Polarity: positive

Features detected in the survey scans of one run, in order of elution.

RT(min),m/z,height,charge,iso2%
4.68,186.958,1.1e1,-,-
4.69,332.168,3.0e1,-,-
4.70,541.247,1.0e1,-,-
4.71,128.959,2.5e1,-,-
4.71,225.050,1.1e1,-,-
4.73,589.074,1.3e1,-,-
4.73,840.094,9.1e0,-,-
4.74,154.998,2.6e1,-,-
4.74,735.915,2.3e1,2,-
4.74,102.093,1.7e1,-,-
4.75,478.129,4.8e1,-,-
4.75,331.090,1.2e1,-,-
4.76,201.012,1.3e1,-,-
4.77,111.990,1.2e1,-,-
4.78,128.953,2.0e1,-,-
4.79,169.984,9.2e0,-,-
4.80,185.992,1.3e1,-,-
4.81,186.962,1.8e1,-,-
4.82,758.031,4.3e1,-,-
4.83,854.146,4.3e1,-,-
4.83,165.064,4.2e1,-,-
4.83,851.285,2.0e1,-,-
4.84,800.210,3.5e1,-,-
4.85,780.110,1.1e1,-,-
4.85,1512.414,4.7e1,-,-
4.85,763.193,2.4e1,-,-
4.85,1482.424,1.8e1,-,-
4.85,797.174,1.8e1,-,-
4.85,814.184,1.3e1,-,-
4.85,834.221,1.3e1,-,-
4.86,211.139,2.6e1,-,-
4.86,1624.344,2.2e1,-,-
4.86,1566.361,2.1e1,-,-
4.87,797.677,3.7e1,-,-
4.87,648.078,2.8e1,-,-
4.87,333.093,1.5e1,-,-
4.88,1595.358,5.4e1,-,-
4.88,771.868,4.3e1,-,-
4.88,1594.326,3.9e1,-,-
4.88,772.618,3.9e1,-,-
4.88,413.077,3.6e1,-,-
4.88,785.201,3.3e1,-,-
4.89,624.294,3.7e1,-,-
4.89,147.052,1.4e1,-,-
4.90,405.087,1.1e1,-,-
4.90,401.144,1.0e1,-,-
4.90,509.144,5.0e1,-,-
4.90,626.181,2.9e1,-,-
4.92,569.195,9.1e0,-,-
4.93,463.145,3.1e1,-,-
4.93,321.068,2.8e1,-,-
4.94,514.160,1.3e1,-,-
4.94,115.969,1.2e1,-,-
4.94,158.009,1.2e1,-,-
4.94,731.193,1.0e1,-,-
4.95,186.956,1.8e1,-,-
4.96,596.192,3.3e1,-,-
4.96,568.198,2.3e1,-,-
4.97,111.020,2.6e1,-,-
4.97,177.067,2.3e1,-,-
4.98,128.957,3.1e1,-,-
4.99,672.194,5.5e1,-,-
4.99,624.278,2.4e1,-,-
4.99,690.201,1.9e1,-,-
5.00,158.968,5.7e1,-,-
5.00,113.967,5.5e1,-,-
5.00,130.977,2.4e1,-,-
5.01,757.175,8.2e0,-,-
5.02,371.217,4.6e1,-,-
5.02,643.231,3.3e1,-,-
5.03,594.283,4.6e1,-,-
5.05,341.140,2.1e1,-,-
5.06,708.119,1.4e1,-,-
5.07,594.272,3.0e1,-,-
5.07,201.016,1.8e1,-,-
5.09,634.143,1.2e1,-,-
5.11,177.063,2.2e1,-,-
5.11,127.044,9.1e0,-,-
5.12,795.134,2.6e1,-,-
5.12,401.172,2.4e1,-,-
5.12,128.958,3.7e1,-,-
5.12,818.237,1.0e1,-,-
5.13,838.753,3.2e1,-,-
5.13,552.279,2.2e1,-,-
5.15,201.017,1.5e1,-,-
5.16,156.970,8.1e0,-,-
5.17,588.340,4.8e1,-,-
5.17,771.736,2.0e1,-,-
5.17,169.981,1.4e1,-,-
5.17,594.282,3.1e1,-,-
5.17,336.189,2.3e1,-,-
5.19,130.969,2.5e1,-,-
5.19,158.008,1.4e1,-,-
5.20,655.194,4.5e1,-,-
5.20,503.206,3.6e1,-,-
5.20,102.097,2.7e1,-,-
5.20,449.121,2.3e1,-,-
5.20,110.023,1.3e1,-,-
5.23,785.216,2.6e1,1,-
5.23,550.261,2.4e1,-,-
